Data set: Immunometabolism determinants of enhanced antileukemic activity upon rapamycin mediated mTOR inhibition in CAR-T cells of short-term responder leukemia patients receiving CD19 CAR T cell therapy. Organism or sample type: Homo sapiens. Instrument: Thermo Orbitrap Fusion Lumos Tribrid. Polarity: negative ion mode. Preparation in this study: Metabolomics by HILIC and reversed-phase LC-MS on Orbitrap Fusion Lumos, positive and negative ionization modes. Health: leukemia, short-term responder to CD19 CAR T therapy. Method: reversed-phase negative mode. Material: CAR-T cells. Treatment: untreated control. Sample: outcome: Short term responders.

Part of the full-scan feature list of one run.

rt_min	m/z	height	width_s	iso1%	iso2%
17.78	189.8698	1.3e5	50	-	-
17.78	424.1144	1.3e5	22	-	-
17.78	191.8664	8.2e4	18	-	-
17.81	219.8626	2.4e5	62	-	-
17.81	164.8362	1.7e5	22	-	-
17.81	127.0012	1.5e5	49	-	-
17.81	129.0193	1.0e5	16	-	-
17.82	265.8508	4.6e5	26	7	69
17.82	221.8425	4.5e5	36	-	-
17.82	187.8736	9.4e4	74	-	-
17.82	223.8395	8.1e4	23	-	-
17.83	219.8454	6.9e5	26	-	-
17.83	127.8703	4.7e5	47	-	-
17.83	189.8581	4.2e5	12	-	-
17.83	213.8731	1.4e5	67	-	-
17.83	297.8273	1.0e5	73	-	-
17.84	414.0856	2.9e5	16	20	67
17.85	125.8732	7.5e5	48	-	-
17.85	187.8611	6.8e5	12	-	-
17.85	129.9758	2.0e5	46	-	-
17.85	197.8899	1.9e5	20	-	-
17.85	159.8787	1.0e5	14	-	-
17.85	129.8673	7.7e4	42	-	-
17.86	214.8800	5.8e5	7	-	-
17.86	191.9464	2.0e5	22	-	-
17.86	122.8942	1.8e5	29	-	-
17.87	216.8771	1.7e5	5	-	-
17.87	244.8845	1.6e5	9	-	-
17.88	242.8874	4.6e5	9	-	-
17.88	241.8990	3.8e5	5	-	-
17.88	224.9088	1.7e5	7	-	-
17.88	197.8522	1.2e5	16	-	-
17.88	324.8462	1.0e5	9	-	-
17.89	207.9186	2.6e5	16	-	-
17.89	369.8438	1.1e5	9	-	-
17.89	195.8552	9.6e4	14	-	-
17.89	240.9024	8.8e4	7	-	-
17.90	245.8948	4.0e5	5	-	-
17.90	269.9063	1.7e5	5	-	-
17.90	224.9214	1.4e5	9	-	-
17.90	226.9093	1.1e5	8	-	-
17.90	256.8932	1.1e5	9	-	-
17.90	261.8745	7.7e4	6	-	-
17.90	259.8775	2.7e5	5	-	-
17.91	234.8558	2.7e5	9	-	-
17.91	121.9046	1.7e5	13	-	-
17.91	212.9108	1.3e5	5	-	-
17.91	174.9264	8.6e4	6	-	-
17.91	229.9014	7.9e4	13	-	-
17.92	100.9337	6.6e5	13	-	-
17.92	119.9075	4.9e5	13	-	-
17.92	329.8386	1.3e5	20	-	-
17.92	145.9238	1.1e5	14	-	-
17.92	311.8336	8.6e4	17	-	-
17.93	163.8975	5.7e5	13	-	-
17.93	165.8945	2.0e5	13	-	-
17.93	116.9313	1.2e5	2	-	-
17.93	185.0126	8.8e4	14	-	-
17.94	116.9334	1.2e5	6	-	-
17.95	153.8687	3.6e5	8	-	-
17.95	159.8602	3.1e5	32	-	-
17.95	404.0568	2.6e5	15	18	92
17.95	181.8378	1.8e5	7	-	-
17.95	140.9863	1.7e5	15	-	-
17.95	211.8308	1.3e5	9	-	-
17.95	259.8559	7.9e4	12	-	-
17.96	160.8422	6.1e5	6	-	-
17.96	162.8392	5.8e5	6	-	-
17.96	193.8158	4.8e5	5	-	-
17.96	259.8161	3.5e5	6	-	-
17.96	163.8470	3.2e5	9	-	-
17.96	256.8464	3.0e5	6	-	-
17.96	277.7702	2.8e5	4	16	107
17.96	179.8411	2.5e5	6	-	-
17.96	203.8444	2.4e5	10	-	-
17.96	251.8223	2.2e5	6	-	-
17.96	155.8658	2.0e5	9	-	-
17.96	164.8362	1.9e5	6	-	-
17.96	174.8873	1.9e5	6	-	-
17.96	196.8115	1.8e5	5	-	-
17.96	246.8865	1.0e5	12	-	-
17.96	165.8440	1.0e5	11	-	-
17.96	135.8948	9.1e4	10	-	-
17.96	203.7991	8.6e4	5	-	-
17.97	157.8631	5.3e5	29	-	-
17.97	241.7936	4.4e5	5	-	-
17.97	132.9235	3.9e5	13	-	-
17.97	161.8500	3.5e5	9	-	-
17.97	297.7335	3.3e5	5	17	46
17.97	243.7905	2.8e5	5	-	-
17.97	295.7365	2.8e5	5	14	-
17.97	217.8540	2.4e5	6	-	-
17.97	341.7190	1.4e5	5	-	-
17.97	214.8594	1.4e5	5	-	-
17.97	199.8507	1.3e5	11	21	-
17.97	177.8450	1.3e5	6	-	-
17.97	290.8539	1.1e5	12	-	-
17.97	281.7642	1.1e5	4	-	-
17.97	316.7790	9.9e4	5	-	-
17.97	343.7161	8.8e4	4	-	-
17.97	253.8193	7.7e4	7	-	-
17.97	408.0509	7.7e4	11	-	-
17.98	136.8918	2.5e5	10	-	-
17.98	218.8527	8.3e4	6	-	-
17.99	261.8509	7.5e5	11	15	5
17.99	161.9137	5.3e5	9	-	-
17.99	201.9061	3.7e5	9	-	-
17.99	277.8211	1.1e5	10	-	-
17.99	119.9469	1.1e5	34	-	-
17.99	200.8588	8.7e4	9	-	-
18.00	222.8300	7.3e5	9	-	-
18.00	224.8270	7.2e5	8	-	-
18.00	275.8241	3.2e5	11	-	-
18.00	226.8241	2.2e5	8	-	-
18.00	209.9490	1.9e5	4	-	-
18.00	184.9160	1.2e5	12	-	-
18.00	268.8124	1.1e5	7	-	-
18.00	378.7785	1.0e5	15	-	-
18.00	116.9347	9.7e4	6	-	-
18.01	273.8272	3.6e5	10	-	-
18.01	245.8948	3.0e5	4	-	-
18.01	249.8489	2.7e5	4	-	-
18.01	251.8459	1.5e5	4	-	-
18.01	269.9064	1.4e5	5	-	-
18.01	225.9266	1.4e5	5	-	-
18.01	278.8410	1.4e5	9	-	-
18.01	246.8643	8.0e4	19	-	-
18.02	232.8589	4.1e5	6	-	-
18.02	259.8776	2.2e5	5	-	-
18.02	241.8991	9.3e4	6	-	-
18.03	214.8800	1.6e5	7	-	-
18.08	180.0337	9.6e4	11	-	-
18.09	135.9710	1.5e5	18	-	-
18.09	199.0071	1.2e5	16	-	-
18.10	283.8558	1.0e5	11	-	-
18.16	342.8249	1.1e5	75	-	-
18.17	162.9825	2.9e5	27	-	-
18.17	309.8567	8.7e4	65	-	-
18.18	118.9925	1.1e5	25	-	-
18.18	159.0075	8.0e4	59	-	-
18.22	200.9980	7.9e4	32	-	-
18.24	197.9025	2.9e5	73	-	-
18.24	137.8990	1.2e5	83	-	-
18.27	410.8125	8.0e4	56	-	-
18.31	350.8583	1.3e5	59	-	-
18.32	420.8413	4.2e5	63	-	-
18.32	135.9020	3.6e5	78	-	-
18.32	223.9020	1.2e5	56	-	-
18.32	498.7840	1.1e5	53	-	-
18.33	227.8944	5.9e5	54	-	-
18.33	424.8183	1.7e5	69	-	-
18.33	199.8988	1.5e5	60	-	-
18.34	118.9269	8.0e4	43	-	-
18.37	353.8558	8.4e4	61	-	-
18.38	356.8306	1.9e5	67	-	-
18.39	424.1144	1.3e5	52	-	-
18.40	488.8284	1.6e5	70	-	-
19.70	158.9786	2.5e5	22	-	-
19.88	158.9786	2.4e5	5	-	-
